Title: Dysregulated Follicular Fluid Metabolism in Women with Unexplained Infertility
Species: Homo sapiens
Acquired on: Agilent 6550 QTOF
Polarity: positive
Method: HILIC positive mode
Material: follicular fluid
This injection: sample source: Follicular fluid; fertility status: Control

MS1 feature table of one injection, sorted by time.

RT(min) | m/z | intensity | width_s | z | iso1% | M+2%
6.35 | 296.2050 | 4.1e3 | 141 | - | - | -
6.35 | 367.2384 | 4.1e3 | 68 | - | - | -
6.35 | 266.1947 | 4.0e3 | 23 | - | - | -
6.40 | 580.3394 | 9.2e3 | 28 | - | - | -
6.40 | 161.1632 | 8.6e3 | 31 | - | - | -
6.40 | 566.3208 | 8.3e3 | 32 | - | - | -
6.40 | 226.1094 | 8.2e3 | 38 | - | - | -
6.40 | 564.3108 | 7.7e3 | 24 | - | - | -
6.40 | 579.3171 | 7.6e3 | 20 | - | - | -
6.40 | 679.3753 | 7.6e3 | 17 | - | - | -
6.40 | 622.3510 | 7.5e3 | 17 | - | - | -
6.40 | 778.5095 | 7.3e3 | 19 | - | - | -
6.40 | 441.2471 | 7.2e3 | 16 | - | - | -
6.40 | 310.1602 | 6.7e3 | 27 | - | - | -
6.40 | 459.1819 | 6.7e3 | 38 | - | - | -
6.40 | 651.3762 | 6.4e3 | 25 | - | - | -
6.40 | 665.3603 | 6.3e3 | 21 | - | - | -
6.40 | 530.2699 | 6.3e3 | 19 | - | - | -
6.40 | 638.3472 | 5.2e3 | 17 | - | - | -
6.40 | 520.3306 | 4.5e3 | 41 | - | - | -
6.40 | 554.3239 | 4.3e3 | 74 | - | - | -
6.40 | 316.2042 | 4.3e3 | 197 | - | - | -
6.40 | 318.1450 | 4.3e3 | 711 | - | - | -
6.40 | 417.1771 | 3.9e3 | 19 | - | - | -
6.40 | 724.3934 | 3.7e3 | 42 | - | - | -
6.40 | 568.3290 | 3.6e3 | 13 | - | - | -
6.40 | 302.1853 | 3.3e3 | 111 | - | - | -
6.40 | 280.1742 | 3.0e3 | 53 | - | - | -
6.45 | 192.1212 | 5.7e3 | 615 | - | - | -
6.45 | 667.3739 | 5.5e3 | 21 | - | - | -
6.45 | 262.9044 | 5.4e3 | 69 | - | - | -
6.45 | 653.3618 | 5.4e3 | 25 | - | - | -
6.45 | 357.1661 | 4.8e3 | 31 | - | - | -
6.45 | 253.1613 | 4.4e3 | 42 | - | - | -
6.45 | 581.2943 | 4.1e3 | 15 | - | - | -
6.45 | 497.3356 | 4.0e3 | 55 | - | - | -
6.45 | 312.1990 | 3.6e3 | 156 | - | - | -
6.51 | 760.5756 | 9.4e3 | 200 | 1 | 38 | -
6.51 | 784.5765 | 9.2e3 | 200 | 1 | 42 | -
6.51 | 524.3637 | 8.3e3 | 75 | - | - | -
6.51 | 198.1221 | 7.5e3 | 77 | - | - | -
6.51 | 325.1900 | 5.5e3 | 28 | - | - | -
6.51 | 154.1322 | 4.7e3 | 46 | - | - | -
6.51 | 695.3706 | 4.7e3 | 18 | - | - | -
6.51 | 477.1894 | 4.1e3 | 19 | - | - | -
6.51 | 346.7091 | 3.9e3 | 22 | - | - | -
6.51 | 473.2607 | 3.8e3 | 236 | - | - | -
6.51 | 257.1582 | 3.4e3 | 402 | - | - | -
6.51 | 374.2242 | 3.0e3 | 24 | - | - | -
6.51 | 433.1524 | 2.7e3 | 43 | - | - | -
6.57 | 573.3191 | 8.9e3 | 46 | 1 | 39 | -
6.57 | 601.3500 | 7.7e3 | 46 | 1 | 41 | -
6.57 | 158.1212 | 3.6e3 | 24 | - | - | -
6.57 | 439.2657 | 3.5e3 | 42 | - | - | -
6.57 | 145.0980 | 3.4e3 | 688 | - | - | -
6.57 | 807.5648 | 2.7e3 | 43 | - | - | -
6.57 | 355.7143 | 2.7e3 | 15 | - | - | -
6.57 | 759.6271 | 2.6e3 | 35 | - | - | -
6.64 | 304.2974 | 3.1e3 | 221 | - | - | -
6.64 | 368.4212 | 2.5e3 | 20 | - | - | -
6.70 | 164.0902 | 5.1e3 | 20 | - | - | -
6.70 | 376.2303 | 3.2e3 | 35 | - | - | -
6.77 | 276.1410 | 6.4e3 | 28 | - | - | -
6.77 | 310.1649 | 5.0e3 | 16 | - | - | -
6.77 | 418.7526 | 3.0e3 | 16 | - | - | -
6.77 | 209.1374 | 2.9e3 | 149 | - | - | -
6.77 | 225.1684 | 2.4e3 | 72 | - | - | -
6.84 | 405.7455 | 2.8e3 | 19 | - | - | -
6.90 | 218.2186 | 6.1e3 | 68 | - | - | -
6.90 | 434.2699 | 2.9e3 | 35 | - | - | -
6.90 | 447.2661 | 2.7e3 | 23 | - | - | -
6.97 | 159.0746 | 7.8e3 | 24 | - | - | -
6.97 | 294.1514 | 5.2e3 | 46 | - | - | -
6.97 | 267.1273 | 3.7e3 | 24 | - | - | -
6.97 | 241.1629 | 3.4e3 | 247 | - | - | -
6.97 | 426.2700 | 2.6e3 | 39 | - | - | -
6.97 | 505.3074 | 2.6e3 | 22 | - | - | -
6.97 | 463.1006 | 2.4e3 | 27 | - | - | -
6.97 | 433.2658 | 2.3e3 | 22 | - | - | -
7.02 | 565.5614 | 8.7e3 | 193 | 1 | 42 | -
7.02 | 361.0930 | 7.6e3 | 46 | - | - | -
7.02 | 184.1062 | 5.7e3 | 259 | - | - | -
7.02 | 220.1525 | 4.3e3 | 99 | - | - | -
7.02 | 157.0957 | 3.5e3 | 674 | - | - | -
7.02 | 485.2846 | 3.3e3 | 248 | - | - | -
7.02 | 496.2724 | 3.0e3 | 42 | - | - | -
7.02 | 412.2559 | 3.0e3 | 71 | - | - | -
7.02 | 411.1073 | 2.9e3 | 39 | - | - | -
7.02 | 375.2573 | 2.4e3 | 176 | - | - | -
7.02 | 141.1003 | 2.2e3 | 37 | - | - | -
7.02 | 484.2880 | 2.2e3 | 24 | - | - | -
7.02 | 721.4990 | 2.1e3 | 53 | - | - | -
7.09 | 398.2095 | 5.2e3 | 650 | - | - | -
7.09 | 158.0906 | 2.9e3 | 48 | - | - | -
7.09 | 112.0482 | 2.6e3 | 35 | - | - | -
7.16 | 549.2991 | 2.8e3 | 175 | - | - | -
7.16 | 474.2668 | 2.6e3 | 23 | - | - | -
7.16 | 206.1373 | 2.4e3 | 33 | - | - | -
7.16 | 533.3068 | 2.3e3 | 20 | - | - | -
7.16 | 198.1395 | 2.2e3 | 95 | - | - | -
7.16 | 341.1904 | 2.2e3 | 57 | - | - | -
7.21 | 509.3054 | 6.5e3 | 30 | - | - | -
7.21 | 377.2213 | 5.5e3 | 225 | - | - | -
7.21 | 438.2693 | 4.8e3 | 54 | - | - | -
7.21 | 453.2419 | 4.2e3 | 628 | - | - | -
7.21 | 229.1626 | 3.9e3 | 118 | - | - | -
7.21 | 310.1831 | 3.6e3 | 30 | - | - | -
7.21 | 341.2232 | 2.9e3 | 37 | - | - | -
7.21 | 512.2890 | 2.8e3 | 20 | - | - | -
7.21 | 526.3091 | 2.6e3 | 31 | - | - | -
7.21 | 538.3038 | 2.4e3 | 38 | - | - | -
7.21 | 282.1514 | 2.4e3 | 64 | - | - | -
7.21 | 567.3105 | 2.1e3 | 23 | - | - | -
7.21 | 549.2668 | 2.0e3 | 45 | - | - | -
7.28 | 101.0700 | 9.3e3 | 18 | - | - | -
7.28 | 809.5151 | 6.7e3 | 14 | - | - | -
7.28 | 436.2539 | 4.8e3 | 57 | - | - | -
7.28 | 370.2096 | 3.8e3 | 27 | - | - | -
7.28 | 438.2375 | 3.8e3 | 643 | - | - | -
7.28 | 245.1564 | 2.9e3 | 590 | - | - | -
7.28 | 383.1965 | 2.3e3 | 118 | - | - | -
7.28 | 564.3508 | 2.2e3 | 15 | - | - | -
7.35 | 264.1145 | 5.4e3 | 14 | - | - | -
7.40 | 231.1432 | 6.2e3 | 315 | - | - | -
7.40 | 202.2249 | 4.4e3 | 130 | - | - | -
7.40 | 219.0836 | 2.1e3 | 26 | - | - | -
7.46 | 520.3277 | 2.7e3 | 551 | - | - | -
7.54 | 115.0855 | 8.4e3 | 19 | - | - | -
7.54 | 114.0545 | 6.1e3 | 26 | - | - | -
7.54 | 396.2197 | 3.1e3 | 37 | - | - | -
7.54 | 109.0745 | 2.2e3 | 61 | - | - | -
7.54 | 474.2495 | 2.2e3 | 45 | - | - | -
7.59 | 113.9995 | 6.5e3 | 19 | - | - | -
7.59 | 388.0905 | 5.1e3 | 19 | - | - | -
7.59 | 141.0645 | 5.0e3 | 31 | - | - | -
7.59 | 602.3513 | 2.6e3 | 100 | - | - | -
7.59 | 543.3439 | 2.2e3 | 53 | - | - | -
7.65 | 124.0853 | 8.5e3 | 234 | - | - | -
7.65 | 310.1641 | 6.0e3 | 34 | - | - | -
7.65 | 537.3895 | 2.8e3 | 115 | - | - | -
7.65 | 134.0693 | 2.5e3 | 73 | - | - | -
7.65 | 128.0697 | 2.3e3 | 548 | - | - | -
7.65 | 317.1128 | 2.2e3 | 68 | - | - | -
7.65 | 807.5648 | 2.2e3 | 103 | - | - | -
7.65 | 361.1551 | 1.8e3 | 26 | - | - | -
7.72 | 267.1249 | 4.4e3 | 76 | - | - | -
7.72 | 515.3150 | 2.4e3 | 73 | - | - | -
7.72 | 788.6044 | 2.4e3 | 123 | - | - | -
7.72 | 339.0319 | 2.4e3 | 80 | - | - | -
7.72 | 553.3836 | 2.3e3 | 80 | - | - | -
7.72 | 449.2432 | 2.3e3 | 53 | - | - | -
7.72 | 319.1649 | 2.1e3 | 69 | - | - | -
7.78 | 252.1047 | 3.2e3 | 23 | - | - | -
7.78 | 188.0908 | 2.9e3 | 103 | - | - | -
7.78 | 522.2637 | 2.4e3 | 54 | - | - | -
7.78 | 680.4736 | 1.9e3 | 39 | - | - | -
7.78 | 162.0550 | 1.9e3 | 22 | - | - | -
7.83 | 573.3189 | 8.2e3 | 110 | - | - | -
7.83 | 334.1083 | 3.5e3 | 612 | - | - | -
7.83 | 125.0695 | 2.6e3 | 359 | - | - | -
7.83 | 572.3224 | 2.2e3 | 57 | - | - | -
7.91 | 355.0156 | 5.9e3 | 221 | - | - | -
7.91 | 469.1308 | 5.5e3 | 213 | - | - | -
7.91 | 549.2898 | 2.4e3 | 42 | - | - | -
7.91 | 378.2017 | 1.9e3 | 23 | - | - | -
7.97 | 273.1052 | 6.8e3 | 31 | - | - | -
7.97 | 294.1500 | 2.8e3 | 518 | - | - | -
7.97 | 463.1009 | 2.2e3 | 65 | - | - | -
7.97 | 343.2925 | 2.0e3 | 56 | - | - | -
7.97 | 136.0846 | 1.8e3 | 62 | - | - | -
8.03 | 281.0293 | 2.2e3 | 50 | - | - | -
8.10 | 413.2609 | 3.1e3 | 73 | - | - | -
8.10 | 111.0768 | 2.9e3 | 265 | - | - | -
8.10 | 127.0711 | 2.5e3 | 60 | - | - | -
8.10 | 219.0848 | 2.5e3 | 31 | - | - | -
8.10 | 515.4082 | 2.4e3 | 137 | - | - | -
8.10 | 146.0798 | 2.4e3 | 27 | - | - | -
8.10 | 786.6446 | 2.0e3 | 35 | - | - | -
8.16 | 201.1001 | 7.1e3 | 250 | - | - | -
8.16 | 130.0857 | 2.4e3 | 50 | - | - | -
8.16 | 121.0742 | 2.1e3 | 50 | - | - | -
8.22 | 284.3284 | 2.4e3 | 133 | - | - | -
8.36 | 337.0059 | 2.9e3 | 265 | - | - | -
8.36 | 456.9628 | 2.4e3 | 100 | - | - | -
8.42 | 157.0595 | 5.7e3 | 26 | - | - | -
8.49 | 276.0869 | 8.2e3 | 84 | - | - | -
8.49 | 111.0528 | 6.1e3 | 15 | - | - | -
8.49 | 275.2750 | 3.3e3 | 169 | - | - | -
8.49 | 331.0910 | 3.1e3 | 119 | - | - | -
8.49 | 355.2806 | 2.1e3 | 62 | - | - | -
8.54 | 465.2379 | 3.9e3 | 232 | - | - | -
8.54 | 296.2067 | 1.9e3 | 46 | - | - | -
8.54 | 240.0893 | 1.9e3 | 16 | - | - | -
8.54 | 566.2995 | 1.8e3 | 23 | - | - | -
8.61 | 114.0902 | 3.5e3 | 31 | - | - | -
8.61 | 396.2184 | 2.7e3 | 53 | - | - | -
8.61 | 333.1780 | 2.5e3 | 87 | - | - | -
8.61 | 596.3400 | 1.8e3 | 15 | - | - | -
8.68 | 302.3026 | 4.3e3 | 312 | - | - | -
8.68 | 413.2553 | 2.7e3 | 23 | - | - | -
8.68 | 449.2391 | 2.3e3 | 62 | - | - | -
8.68 | 146.9789 | 2.2e3 | 39 | - | - | -
8.68 | 120.0813 | 2.0e3 | 43 | - | - | -
8.68 | 353.9329 | 1.9e3 | 34 | - | - | -
8.74 | 608.0833 | 2.6e3 | 462 | - | - | -
8.74 | 330.3336 | 2.1e3 | 202 | - | - | -
8.80 | 144.9806 | 4.5e3 | 291 | - | - | -
8.80 | 124.0379 | 3.9e3 | 557 | - | - | -
8.80 | 218.2122 | 2.6e3 | 84 | - | - | -
8.80 | 446.2439 | 2.3e3 | 126 | - | - | -
8.87 | 251.0790 | 4.3e3 | 413 | - | - | -
8.87 | 410.2400 | 2.4e3 | 23 | - | - | -
8.87 | 389.1826 | 1.7e3 | 50 | - | - | -
8.93 | 264.1031 | 3.6e3 | 153 | - | - | -
8.93 | 377.0011 | 2.9e3 | 308 | - | - | -
8.93 | 258.2765 | 2.5e3 | 239 | - | - | -
8.99 | 786.6453 | 2.2e3 | 57 | - | - | -
8.99 | 486.2874 | 2.0e3 | 27 | - | - | -
8.99 | 449.2469 | 1.9e3 | 31 | - | - | -
9.06 | 103.9545 | 2.7e3 | 212 | - | - | -
9.06 | 732.6020 | 2.5e3 | 56 | - | - | -
9.06 | 441.2376 | 2.0e3 | 66 | - | - | -
9.12 | 811.6606 | 5.7e3 | 159 | - | - | -
9.12 | 705.5784 | 2.3e3 | 53 | - | - | -
9.12 | 328.1660 | 1.9e3 | 69 | - | - | -
9.19 | 318.1887 | 3.6e3 | 16 | - | - | -
9.19 | 272.2559 | 3.3e3 | 306 | - | - | -
9.25 | 281.0293 | 3.0e3 | 464 | - | - | -
9.32 | 731.5992 | 5.5e3 | 84 | - | - | -
9.32 | 759.6301 | 5.4e3 | 84 | 1 | 57 | -
9.32 | 265.0009 | 4.5e3 | 71 | - | - | -
9.32 | 531.4026 | 4.4e3 | 221 | - | - | -
9.32 | 785.6453 | 3.7e3 | 209 | - | - | -
9.32 | 341.1904 | 2.1e3 | 73 | - | - | -
9.38 | 801.6765 | 4.9e3 | 95 | - | - | -
9.38 | 223.9745 | 3.8e3 | 91 | - | - | -
9.38 | 812.6637 | 3.0e3 | 198 | - | - | -
9.38 | 481.2511 | 3.0e3 | 133 | - | - | -
9.38 | 313.2709 | 2.7e3 | 34 | - | - | -
9.38 | 516.4171 | 2.5e3 | 118 | - | - | -
9.38 | 291.0969 | 2.3e3 | 23 | - | - | -
9.38 | 302.1839 | 2.0e3 | 37 | - | - | -
9.38 | 293.1844 | 2.0e3 | 114 | - | - | -
9.45 | 515.3163 | 6.7e3 | 30 | 1 | 44 | -
9.45 | 543.3466 | 5.7e3 | 30 | - | - | -
9.45 | 393.1170 | 4.3e3 | 26 | - | - | -
9.45 | 268.1707 | 3.8e3 | 87 | - | - | -
9.45 | 471.0881 | 3.7e3 | 175 | - | - | -
9.45 | 419.3114 | 3.3e3 | 194 | - | - | -
9.45 | 319.0449 | 3.3e3 | 18 | - | - | -
9.45 | 567.2773 | 3.2e3 | 250 | - | - | -
9.45 | 596.3940 | 2.8e3 | 18 | - | - | -
9.45 | 568.3608 | 2.5e3 | 18 | - | - | -
9.45 | 113.0040 | 2.4e3 | 57 | - | - | -
9.45 | 282.1515 | 2.4e3 | 155 | - | - | -
9.45 | 399.2075 | 2.0e3 | 49 | - | - | -
9.50 | 360.0950 | 9.4e3 | 34 | - | - | -
9.50 | 355.2810 | 2.5e3 | 42 | - | - | -
9.50 | 145.0302 | 2.4e3 | 45 | - | - | -
9.50 | 327.2494 | 2.1e3 | 34 | - | - | -
9.50 | 118.0004 | 2.0e3 | 29 | - | - | -
9.57 | 237.0230 | 6.1e3 | 60 | - | - | -
9.57 | 391.2805 | 5.1e3 | 239 | - | - | -
9.57 | 347.1380 | 4.9e3 | 497 | - | - | -
9.57 | 267.1242 | 3.9e3 | 110 | - | - | -
9.57 | 305.0665 | 3.3e3 | 22 | - | - | -
9.57 | 789.6689 | 2.4e3 | 45 | - | - | -
9.57 | 278.1059 | 2.4e3 | 311 | - | - | -
9.57 | 802.6799 | 2.4e3 | 56 | - | - | -
9.57 | 596.3366 | 2.3e3 | 91 | - | - | -
9.63 | 417.1764 | 5.4e3 | 573 | - | - | -
9.63 | 560.1860 | 5.1e3 | 15 | - | - | -
9.63 | 431.1529 | 3.9e3 | 174 | - | - | -
9.63 | 139.0231 | 2.4e3 | 37 | - | - | -
9.63 | 364.1515 | 2.2e3 | 129 | - | - | -
9.63 | 396.1788 | 2.1e3 | 64 | - | - | -
9.63 | 179.0711 | 1.9e3 | 29 | - | - | -
9.68 | 222.0781 | 4.9e3 | 538 | - | - | -
9.68 | 232.0744 | 2.0e3 | 49 | - | - | -
9.75 | 348.0674 | 5.8e3 | 453 | - | - | -
9.75 | 219.0846 | 3.4e3 | 334 | - | - | -
9.75 | 264.0865 | 2.6e3 | 56 | - | - | -
9.75 | 488.2121 | 2.2e3 | 57 | - | - | -
9.75 | 378.2021 | 2.0e3 | 19 | - | - | -
9.81 | 620.2960 | 7.5e3 | 15 | - | - | -
9.81 | 291.0963 | 2.7e3 | 95 | - | - | -
9.87 | 316.1984 | 2.4e3 | 102 | - | - | -
9.87 | 362.2104 | 1.9e3 | 27 | - | - | -
9.94 | 448.2210 | 1.7e3 | 27 | - | - | -
10.00 | 402.2086 | 8.2e3 | 19 | - | - | -
10.00 | 218.2108 | 2.1e3 | 117 | - | - | -
10.00 | 166.0936 | 1.9e3 | 57 | - | - | -
10.00 | 378.2105 | 1.8e3 | 23 | - | - | -
10.06 | 622.3122 | 9.4e3 | 23 | - | - | -
10.06 | 114.0901 | 3.2e3 | 30 | - | - | -
10.06 | 146.9789 | 1.7e3 | 43 | - | - | -
10.13 | 100.1108 | 2.1e3 | 113 | - | - | -
10.13 | 486.2864 | 2.1e3 | 35 | - | - | -
10.13 | 121.0744 | 1.8e3 | 20 | - | - | -
10.20 | 339.1612 | 4.0e3 | 452 | - | - | -
10.20 | 275.2750 | 3.1e3 | 139 | - | - | -
10.20 | 316.2039 | 2.3e3 | 46 | - | - | -
10.20 | 127.1041 | 2.3e3 | 165 | - | - | -
10.20 | 319.1642 | 1.9e3 | 139 | - | - | -
10.25 | 132.1007 | 2.4e3 | 393 | - | - | -
10.25 | 120.0815 | 1.8e3 | 31 | - | - | -
10.51 | 268.1727 | 3.7e3 | 65 | - | - | -
10.51 | 413.2605 | 1.9e3 | 50 | - | - | -
10.58 | 302.1848 | 2.0e3 | 42 | - | - | -
10.58 | 194.9716 | 1.9e3 | 27 | - | - | -
10.64 | 146.0897 | 3.4e3 | 84 | - | - | -
10.70 | 474.2406 | 2.7e3 | 301 | - | - | -
10.70 | 367.1372 | 2.3e3 | 418 | - | - | -
10.70 | 273.1544 | 1.7e3 | 61 | - | - | -
10.70 | 456.2402 | 1.7e3 | 54 | - | - | -
10.77 | 347.1214 | 3.4e3 | 50 | - | - | -
10.77 | 564.3524 | 1.7e3 | 23 | - | - | -
10.83 | 468.9570 | 2.9e3 | 358 | - | - | -
10.83 | 370.1983 | 2.1e3 | 27 | - | - | -
10.83 | 383.1970 | 1.9e3 | 110 | - | - | -
10.83 | 479.2318 | 1.9e3 | 27 | - | - | -
10.83 | 538.3023 | 1.8e3 | 38 | - | - | -
10.83 | 430.1212 | 1.7e3 | 46 | - | - | -
10.89 | 287.1317 | 1.9e3 | 34 | - | - | -
10.96 | 465.2417 | 2.9e3 | 34 | - | - | -
10.96 | 261.0890 | 2.0e3 | 48 | - | - | -
11.02 | 389.1821 | 2.1e3 | 366 | - | - | -
11.02 | 288.2505 | 1.9e3 | 102 | - | - | -
11.08 | 427.2079 | 2.1e3 | 259 | - | - | -
11.08 | 566.3250 | 1.8e3 | 30 | - | - | -
11.08 | 318.0990 | 1.8e3 | 68 | - | - | -
11.15 | 348.9999 | 3.6e3 | 432 | - | - | -
11.15 | 449.2452 | 2.4e3 | 187 | - | - | -
11.15 | 144.0637 | 2.1e3 | 73 | - | - | -
11.15 | 231.0775 | 1.7e3 | 56 | - | - | -
11.21 | 290.1581 | 3.1e3 | 27 | - | - | -
11.21 | 332.8818 | 2.0e3 | 161 | - | - | -
11.21 | 184.0635 | 1.9e3 | 56 | - | - | -
11.27 | 585.2647 | 3.6e3 | 56 | - | - | -
11.27 | 333.1786 | 2.8e3 | 87 | - | - | -
11.27 | 446.9755 | 1.7e3 | 84 | - | - | -
11.34 | 127.0710 | 2.5e3 | 479 | - | - | -
11.34 | 441.2360 | 2.1e3 | 113 | - | - | -
11.34 | 232.0743 | 2.1e3 | 90 | - | - | -
11.34 | 136.0845 | 2.0e3 | 68 | - | - | -
11.39 | 564.3523 | 1.7e3 | 81 | - | - | -
11.45 | 466.2315 | 2.3e3 | 33 | - | - | -
11.45 | 387.1677 | 1.8e3 | 41 | - | - | -
11.45 | 316.1932 | 1.8e3 | 59 | - | - | -
11.45 | 252.0976 | 1.8e3 | 79 | - | - | -
11.52 | 420.2298 | 1.8e3 | 94 | - | - | -
11.52 | 379.2334 | 1.7e3 | 60 | - | - | -
11.58 | 396.2252 | 3.0e3 | 154 | - | - | -
11.58 | 206.1368 | 1.8e3 | 44 | - | - | -
11.64 | 309.0952 | 6.2e3 | 609 | - | - | -
11.64 | 269.1579 | 1.9e3 | 189 | - | - | -
11.64 | 456.2437 | 1.5e3 | 30 | - | - | -
11.71 | 308.0886 | 9.4e3 | 281 | - | - | -
11.71 | 138.0542 | 3.7e3 | 558 | - | - | -
11.71 | 176.0991 | 3.0e3 | 70 | - | - | -
11.71 | 282.1486 | 2.7e3 | 26 | - | - | -
11.71 | 242.1230 | 1.9e3 | 67 | - | - | -
11.71 | 479.2328 | 1.8e3 | 37 | - | - | -
11.71 | 637.3420 | 1.7e3 | 37 | - | - | -
11.76 | 186.0833 | 2.4e3 | 18 | - | - | -
11.76 | 194.9720 | 2.1e3 | 88 | - | - | -
11.76 | 399.2076 | 2.0e3 | 94 | - | - | -
11.76 | 215.0944 | 1.6e3 | 33 | - | - | -
11.83 | 238.1255 | 2.0e3 | 37 | - | - | -
11.83 | 273.1233 | 1.7e3 | 69 | - | - | -
11.83 | 215.0015 | 1.7e3 | 55 | - | - | -
11.89 | 123.0540 | 4.3e3 | 598 | - | - | -
11.89 | 202.0827 | 3.3e3 | 19 | - | - | -
11.89 | 114.0641 | 2.9e3 | 19 | - | - | -
11.89 | 461.2425 | 2.3e3 | 87 | - | - | -
11.89 | 252.1010 | 2.0e3 | 44 | - | - | -
11.89 | 161.0901 | 1.7e3 | 26 | - | - | -
11.89 | 154.0485 | 1.6e3 | 26 | - | - | -
11.95 | 174.0852 | 8.9e3 | 565 | - | - | -
11.95 | 175.1151 | 2.0e3 | 84 | - | - | -
11.95 | 210.0899 | 1.7e3 | 15 | - | - | -
11.95 | 471.0878 | 1.7e3 | 43 | - | - | -
12.01 | 362.2111 | 1.9e3 | 78 | - | - | -
12.01 | 121.0744 | 1.8e3 | 63 | - | - | -
12.01 | 341.2203 | 1.6e3 | 51 | - | - | -
12.07 | 193.0688 | 1.5e3 | 26 | - | - | -
12.13 | 146.0867 | 4.1e3 | 134 | - | - | -
12.13 | 238.0623 | 2.3e3 | 385 | - | - | -
12.13 | 376.2237 | 2.2e3 | 137 | - | - | -
12.13 | 370.2182 | 1.8e3 | 22 | - | - | -
12.19 | 495.2884 | 2.6e3 | 35 | - | - | -
12.26 | 184.0703 | 5.4e3 | 46 | - | - | -
12.26 | 533.3072 | 1.6e3 | 51 | - | - | -
12.31 | 567.2784 | 3.0e3 | 47 | - | - | -
12.38 | 396.1797 | 2.0e3 | 169 | - | - | -
12.38 | 216.1318 | 1.8e3 | 53 | - | - | -
12.44 | 583.1432 | 4.1e3 | 373 | - | - | -
12.44 | 130.0859 | 2.3e3 | 343 | - | - | -
12.49 | 112.0491 | 8.4e3 | 508 | - | - | -
12.49 | 433.2379 | 2.4e3 | 80 | - | - | -
